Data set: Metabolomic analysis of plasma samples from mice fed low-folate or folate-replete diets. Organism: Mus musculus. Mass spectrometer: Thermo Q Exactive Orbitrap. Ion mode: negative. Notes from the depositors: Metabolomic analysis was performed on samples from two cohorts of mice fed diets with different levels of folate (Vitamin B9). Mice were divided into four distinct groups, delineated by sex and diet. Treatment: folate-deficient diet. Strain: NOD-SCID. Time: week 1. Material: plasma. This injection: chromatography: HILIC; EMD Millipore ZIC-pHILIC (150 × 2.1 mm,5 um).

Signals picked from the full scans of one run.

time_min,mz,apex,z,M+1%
0.17,94.981,3.0e6,-,-
0.35,172.958,5.4e5,-,-
0.39,94.981,3.1e6,-,-
0.94,172.958,5.9e5,-,-
1.10,172.958,5.8e5,-,-
1.26,94.981,3.1e6,-,-
1.30,172.958,6.0e5,-,-
1.38,94.981,3.2e6,-,-
1.50,91.022,4.3e5,1,10
1.52,465.305,2.4e6,1,30
1.52,296.086,1.8e6,2,28
1.52,297.085,1.3e6,2,28
1.54,278.226,1.6e6,2,40
1.54,484.306,1.4e6,1,25
1.54,857.525,1.2e6,1,51
1.54,883.541,8.7e5,1,56
1.54,534.303,4.9e5,1,35
1.56,654.305,2.4e6,1,29
1.56,557.460,1.9e6,1,40
1.56,559.476,1.1e6,1,43
1.56,555.444,9.1e5,1,36
1.56,626.274,5.5e5,1,33
1.58,885.556,7.7e6,1,53
1.58,945.362,1.6e6,1,62
1.58,282.280,4.9e5,-,-
1.60,842.563,5.9e6,1,55
1.60,866.562,4.7e6,1,56
1.60,868.576,2.4e6,-,-
1.60,312.291,1.1e6,1,22
1.60,892.577,9.5e5,1,61
1.60,429.375,5.3e5,-,-
1.60,284.260,5.1e5,-,-
1.62,123.902,7.0e5,-,-
1.62,287.231,4.3e5,2,27
1.62,339.201,4.3e5,-,-
1.64,762.514,4.3e5,-,-
1.66,818.560,8.4e6,1,53
1.66,844.577,3.7e6,1,46
1.66,894.593,1.4e6,1,57
1.66,869.581,1.1e6,-,-
1.66,331.265,9.3e5,1,32
1.66,355.265,5.2e5,1,35
1.66,816.545,5.2e5,-,-
1.68,327.234,2.5e7,1,23
1.68,305.249,5.5e6,-,-
1.68,846.593,4.6e6,-,-
1.68,870.593,3.5e6,1,48
1.68,309.281,3.4e6,1,23
1.68,329.249,2.5e6,1,26
1.68,307.265,2.2e6,1,27
1.68,325.185,1.3e6,-,-
1.68,848.604,9.1e5,-,-
1.68,840.547,7.2e5,1,48
1.68,311.296,6.9e5,1,25
1.68,297.154,6.8e5,-,-
1.68,297.281,4.8e5,-,-
1.70,281.249,1.8e8,1,20
1.70,283.264,3.8e7,1,20
1.70,303.234,2.3e7,1,23
1.70,298.944,2.9e6,-,-
1.70,375.249,1.8e6,-,-
1.70,311.169,1.4e6,1,21
1.70,265.148,6.2e5,-,-
1.72,301.218,2.8e6,1,26
1.72,267.233,1.8e6,1,21
1.72,269.249,1.6e6,1,17
1.72,295.264,5.0e5,-,-
1.72,447.135,4.7e5,-,-
1.72,265.218,4.6e5,-,-
1.74,255.233,2.2e8,1,17
1.74,279.233,1.6e8,1,19
1.74,253.218,9.8e7,1,17
1.74,277.218,2.4e7,1,18
1.74,280.265,5.9e6,1,29
1.74,847.597,2.2e6,-,-
1.74,237.186,5.4e5,-,-
1.74,114.936,4.7e5,-,-
1.74,235.171,4.6e5,-,-
1.74,222.163,4.4e5,-,-
1.75,374.246,7.6e6,-,-
1.75,241.218,1.9e6,1,13
1.75,297.244,1.7e6,1,20
1.75,319.229,8.4e5,1,19
1.75,249.186,6.7e5,-,-
1.75,507.274,5.6e5,1,30
1.75,388.156,5.1e5,-,-
1.77,227.202,4.0e7,1,16
1.77,237.150,7.7e6,1,15
1.77,344.154,1.4e6,1,18
1.77,251.202,1.3e6,1,27
1.77,306.252,1.2e6,-,-
1.77,295.229,9.8e5,-,-
1.77,269.212,9.2e5,1,21
1.77,253.207,5.1e5,-,-
1.77,445.333,5.1e5,1,33
1.77,447.349,4.9e5,-,-
1.77,205.160,4.8e5,-,-
1.79,225.186,8.6e6,1,14
1.79,223.171,3.1e6,1,15
1.79,271.228,2.4e6,1,20
